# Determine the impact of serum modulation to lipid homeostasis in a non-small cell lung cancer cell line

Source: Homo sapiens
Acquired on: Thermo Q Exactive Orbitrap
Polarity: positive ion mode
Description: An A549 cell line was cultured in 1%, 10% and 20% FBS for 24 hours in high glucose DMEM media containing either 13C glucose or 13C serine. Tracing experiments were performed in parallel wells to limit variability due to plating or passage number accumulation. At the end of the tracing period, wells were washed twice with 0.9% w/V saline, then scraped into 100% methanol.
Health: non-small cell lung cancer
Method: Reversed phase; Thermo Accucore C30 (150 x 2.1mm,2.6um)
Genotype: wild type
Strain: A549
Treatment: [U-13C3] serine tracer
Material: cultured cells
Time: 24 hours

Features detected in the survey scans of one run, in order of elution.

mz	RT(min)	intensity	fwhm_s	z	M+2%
958.860	24.94	9.7e4	7	-	-
697.591	24.95	3.2e5	8	1	-
612.664	24.95	9.3e4	37	-	-
975.776	24.96	1.8e5	10	1	-
869.756	24.97	7.2e5	9	-	-
959.803	24.97	7.1e5	9	1	21
957.858	24.97	4.4e5	8	-	-
777.531	24.97	1.4e5	6	-	-
834.791	24.98	6.3e5	16	1	19
936.837	24.98	2.7e5	8	-	-
839.747	24.98	1.0e5	17	1	-
950.765	24.99	1.1e5	7	-	-
219.195	24.99	9.7e4	112	-	-
565.520	24.99	9.6e4	10	-	-
957.787	25.00	1.8e5	7	1	-
843.741	25.02	2.7e5	8	1	-
813.731	25.02	1.6e5	13	-	-
937.841	25.02	1.4e5	9	1	-
702.618	25.03	1.4e5	9	1	-
563.542	25.03	9.8e4	12	-	-
860.807	25.04	2.2e5	19	-	-
808.776	25.05	7.8e5	13	1	18
861.810	25.07	1.4e5	16	-	-
535.510	25.07	9.7e4	13	-	-
782.760	25.11	4.7e5	8	1	12
985.819	25.11	2.8e5	30	-	-
787.715	25.11	9.2e4	5	-	-
630.622	25.12	9.5e4	21	-	-
537.525	25.13	1.1e5	10	-	-
523.452	25.14	1.1e5	24	-	-
579.515	25.14	9.6e4	17	-	-
968.863	25.15	4.3e5	26	1	-
1011.834	25.16	1.8e5	17	-	-
253.195	25.16	9.2e4	17	-	-
935.803	25.18	8.6e5	12	1	20
632.569	25.18	9.5e4	8	-	-
951.777	25.19	2.7e5	9	1	-
1018.878	25.19	2.0e5	11	1	-
947.803	25.19	1.4e5	7	1	-
583.566	25.19	9.2e4	15	-	-
